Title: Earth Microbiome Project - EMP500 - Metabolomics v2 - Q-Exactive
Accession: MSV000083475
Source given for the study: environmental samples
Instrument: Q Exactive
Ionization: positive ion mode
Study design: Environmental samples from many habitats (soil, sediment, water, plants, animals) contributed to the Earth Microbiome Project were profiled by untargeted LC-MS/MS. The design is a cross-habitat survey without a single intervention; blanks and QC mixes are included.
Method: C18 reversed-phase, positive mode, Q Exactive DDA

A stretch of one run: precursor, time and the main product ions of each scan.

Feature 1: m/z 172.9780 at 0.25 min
84.9598 / 172
86.9927 / 143
105.0033 / 999
123.0139 / 335
134.9987 / 199
152.9646 / 92
153.0095 / 138
162.9939 / 835
170.9755 / 285
172.9780 / 145

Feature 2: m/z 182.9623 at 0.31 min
110.0838 / 48
123.0915 / 999
124.0951 / 198
134.9987 / 213
153.0093 / 124
162.9937 / 211

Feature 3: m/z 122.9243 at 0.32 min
58.9982 / 50
77.0085 / 52
81.0449 / 81
82.0139 / 117
100.0243 / 999
118.0349 / 374

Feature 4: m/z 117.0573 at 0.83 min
57.9353 / 807
58.0656 / 151
59.0733 / 255
72.9375 / 188
75.9356 / 333
76.9331 / 290
78.9973 / 159
97.0077 / 999
115.0539 / 192
117.0572 / 329

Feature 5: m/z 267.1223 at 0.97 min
72.0818 / 580
137.0596 / 481
163.0387 / 57
164.0424 / 74
179.0702 / 180
207.0651 / 285
208.0685 / 999
250.1437 / 826

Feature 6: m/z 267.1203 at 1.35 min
135.0441 / 55
163.0386 / 33
164.0420 / 39
207.0649 / 177
208.0685 / 565
267.1199 / 999

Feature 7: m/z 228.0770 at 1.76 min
182.1545 / 95
184.1333 / 73
200.0816 / 75
210.1488 / 216
228.0768 / 999

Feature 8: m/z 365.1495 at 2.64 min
91.0542 / 106
119.0491 / 534
120.0569 / 407
145.0283 / 68
146.0361 / 102
247.0753 / 41
265.0859 / 999
291.0649 / 68
348.1227 / 40
365.1489 / 66

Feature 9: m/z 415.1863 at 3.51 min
70.0654 / 220
105.0335 / 711
115.0865 / 44
137.0596 / 84
174.0913 / 609
201.1022 / 43
219.1127 / 58
237.1232 / 233
275.1390 / 63
290.2113 / 999

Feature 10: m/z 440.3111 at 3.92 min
145.0283 / 226
177.0545 / 999
265.1545 / 236

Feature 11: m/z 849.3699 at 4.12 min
72.0810 / 74
145.0283 / 214
147.0439 / 542
177.0545 / 999
201.0544 / 73
291.0650 / 110
323.0912 / 605
411.1911 / 131
422.1595 / 71
439.1860 / 442

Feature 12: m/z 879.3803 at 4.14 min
145.0282 / 258
177.0545 / 999
248.1279 / 50
291.0648 / 70
323.0911 / 299
411.1911 / 55
439.1859 / 154
